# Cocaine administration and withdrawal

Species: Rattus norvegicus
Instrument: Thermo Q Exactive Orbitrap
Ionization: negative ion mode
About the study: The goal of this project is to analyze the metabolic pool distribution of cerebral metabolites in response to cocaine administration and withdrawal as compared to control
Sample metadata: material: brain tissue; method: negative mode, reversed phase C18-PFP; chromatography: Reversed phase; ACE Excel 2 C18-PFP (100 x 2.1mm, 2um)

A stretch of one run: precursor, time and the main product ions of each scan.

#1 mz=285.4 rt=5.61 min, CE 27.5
Mass         int
162.9        24
266.3        999
267.4        100
268.2        33
270.2        41
285.4        201

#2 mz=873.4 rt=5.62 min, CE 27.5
Mass         int
726.6        464
741.7        999
742.8        21
752.6        63
797.7        24
811.7        65
812.6        32

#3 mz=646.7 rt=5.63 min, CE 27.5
Mass         int
237.1        87
261.3        43
263.2        196
264.3        22
268.4        29
347.3        150
348.4        29
349.5        35
364.4        390
365.4        624
366.4        177
367.4        98
390.4        999
391.4        260
392.5        192
393.6        51
406.4        228
407.4        55
408.4        38
598.7        163
599.7        66
614.6        386
615.7        181
616.6        794
617.7        356
627.6        790
628.7        342
629.6        175

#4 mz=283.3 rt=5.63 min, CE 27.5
Mass         int
174.0        29
239.0        92
255.3        51
265.3        999
266.2        109
268.2        21
283.3        805

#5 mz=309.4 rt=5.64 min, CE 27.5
Mass         int
126.7        56
153.3        21
155.4        96
169.2        52
193.1        21
198.0        50
206.4        27
207.2        48
210.2        28
235.2        194
273.5        169
278.6        31
281.0        135
289.2        26
290.3        242
291.4        999
292.4        345
294.1        47
309.3        241

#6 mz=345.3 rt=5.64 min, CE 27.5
Mass         int
313.3        999
314.3        155
331.3        38

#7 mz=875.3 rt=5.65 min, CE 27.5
Mass         int
726.6        999
727.6        449
739.7        20
741.7        305
742.7        165
743.8        67
752.6        113
753.7        74
797.6        23
811.6        54
812.7        31

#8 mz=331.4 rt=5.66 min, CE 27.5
Mass         int
313.3        999
314.3        242
331.3        45

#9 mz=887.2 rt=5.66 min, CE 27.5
Mass         int
291.3        22
580.3        30
738.5        107
739.5        265
740.7        53
755.4        33
764.8        287
765.5        758
766.4        248
798.8        28
800.6        28
808.9        118
809.7        94
822.9        36
823.6        259
824.6        999
825.7        78
826.7        357
827.8        125
832.0        27
834.3        26
836.6        70
838.9        38
841.7        37
851.6        79
868.1        28
869.7        26
886.8        106

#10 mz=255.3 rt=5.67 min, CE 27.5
Mass         int
110.7        12
121.0        23
122.9        15
141.1        17
149.2        7
179.2        31
181.3        23
182.4        10
183.5        14
185.0        10
193.1        20
194.9        26
197.1        28
209.1        49
211.2        174
212.0        20
218.0        13
221.9        13
223.2        21
225.2        16
227.0        12
235.4        22
236.5        53
237.3        206
238.2        105
239.1        7
240.2        8
255.3        999

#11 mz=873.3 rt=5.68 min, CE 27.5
Mass         int
726.6        121
741.7        999
797.9        24
811.7        59
812.6        30

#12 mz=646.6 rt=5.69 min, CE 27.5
Mass         int
237.1        59
261.4        50
263.3        224
264.2        26
347.4        164
348.5        35
349.4        35
364.4        390
365.4        625
366.4        136
367.4        120
390.5        999
391.5        219
392.5        177
393.5        56
406.4        206
407.5        60
408.5        41
598.7        164
599.8        57
614.6        342
615.9        220
616.8        911
617.7        391
627.7        855
628.6        392
629.6        161

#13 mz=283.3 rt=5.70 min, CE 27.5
Mass         int
135.1        35
167.3        48
174.1        38
187.1        101
189.1        33
190.7        55
205.3        21
211.1        138
214.1        46
221.3        22
225.3        24
226.3        111
229.1        22
235.2        50
238.5        25
239.1        172
240.8        34
251.0        20
252.2        28
253.2        79
254.4        52
264.3        35
265.2        935
266.1        164
267.1        35
268.3        71
269.1        44
283.3        999

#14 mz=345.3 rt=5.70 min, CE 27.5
Mass         int
313.3        999
314.3        223
331.3        45

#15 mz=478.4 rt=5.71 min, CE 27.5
Mass         int
281.3        999
282.2        58

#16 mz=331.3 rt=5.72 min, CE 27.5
Mass         int
313.3        999
314.3        168
331.3        27

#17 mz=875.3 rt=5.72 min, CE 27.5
Mass         int
726.7        999
727.6        395
741.6        430
742.7        225
743.7        108
752.6        104
753.6        62
811.8        37
812.7        23

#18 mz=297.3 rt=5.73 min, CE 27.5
Mass         int
110.7        58
155.1        47
157.1        61
171.0        73
182.9        302
184.1        87
188.1        48
197.2        115
205.0        105
211.0        71
212.0        44
225.0        99
226.0        45
237.5        79
240.4        64
243.1        65
253.1        266
254.2        100
264.1        49
265.0        49
278.4        169
279.3        999
280.4        123
281.3        258
282.2        312
283.2        121
294.2        235
297.3        575

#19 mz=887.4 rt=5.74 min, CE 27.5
Mass         int
282.4        35
460.4        27
726.8        68
738.8        154
739.5        358
740.6        228
753.0        24
755.9        38
764.7        191
765.6        999
766.7        329
808.2        29
809.5        206
823.7        387
824.6        994
825.7        160
826.6        418
827.6        68
834.4        36
835.6        55
836.6        33
840.9        22
842.1        30
849.5        42
855.7        34
864.0        27
869.6        37
887.4        22

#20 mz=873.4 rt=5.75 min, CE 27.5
Mass         int
726.6        539
741.7        999
752.7        92
811.7        51
812.8        23

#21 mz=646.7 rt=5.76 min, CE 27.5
Mass         int
237.3        45
261.2        35
263.3        241
264.3        36
298.2        23
347.4        152
348.5        28
349.4        27
364.3        324
365.4        590
366.5        177
367.4        109
390.4        995
391.4        277
392.4        191
393.4        41
406.5        229
407.5        48
408.4        37
598.7        146
599.6        74
614.6        327
615.7        150
616.7        999
617.7        384
627.6        513
628.6        339
629.6        142

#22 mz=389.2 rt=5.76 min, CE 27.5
Mass         int
271.3        39
297.2        999
315.2        833

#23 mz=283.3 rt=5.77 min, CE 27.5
Mass         int
83.0         97
109.0        58
135.0        112
155.1        71
159.1        89
161.1        53
163.0        57
173.3        112
174.1        537
175.0        29
179.0        33
183.1        32
185.1        74
187.1        251
189.1        81
199.1        378
200.2        53
203.2        28
214.2        61
227.1        41
253.3        33
255.3        29
263.2        92
264.6        36
265.2        999
266.3        104
281.3        29
283.4        64

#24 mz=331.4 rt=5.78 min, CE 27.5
Mass         int
313.3        999
314.3        174
331.3        34

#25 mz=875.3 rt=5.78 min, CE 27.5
Mass         int
726.7        999
727.6        462
739.5        23
741.6        359
742.7        188
743.8        84
752.7        124
753.6        69
811.5        35
812.7        44

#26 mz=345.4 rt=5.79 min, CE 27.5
Mass         int
313.3        999
314.3        210
331.2        46

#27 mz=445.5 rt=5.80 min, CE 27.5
Mass         int
191.1        102
295.3        46
313.3        999
314.3        212
331.3        39
415.3        332
416.3        107
427.5        120
428.5        47

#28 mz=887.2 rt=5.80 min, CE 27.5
Mass         int
425.4        35
724.9        27
738.4        127
739.1        42
739.7        438
740.8        42
764.4        207
765.5        947
766.6        435
772.5        32
808.4        30
809.5        200
810.5        29
814.1        35
815.7        40
820.2        24
823.5        421
824.5        999
826.0        243
826.8        358
827.9        67
832.3        86
835.0        35
835.8        68
836.9        53
849.7        27
868.8        33
869.6        73

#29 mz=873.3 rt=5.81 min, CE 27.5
Mass         int
726.7        637
741.7        999
752.7        72
800.4        23
811.8        53
812.7        26

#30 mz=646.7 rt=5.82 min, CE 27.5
Mass         int
237.2        86
261.3        50
263.3        207
264.2        31
347.3        115
348.4        39
349.4        35
364.4        327
365.4        578
366.4        199
367.5        93
390.4        999
391.5        285
392.5        151
393.4        49
406.4        244
407.4        54
408.4        39
598.7        155
599.7        53
614.7        344
615.9        222
616.7        890
617.7        387
627.6        469
628.6        284
629.5        99
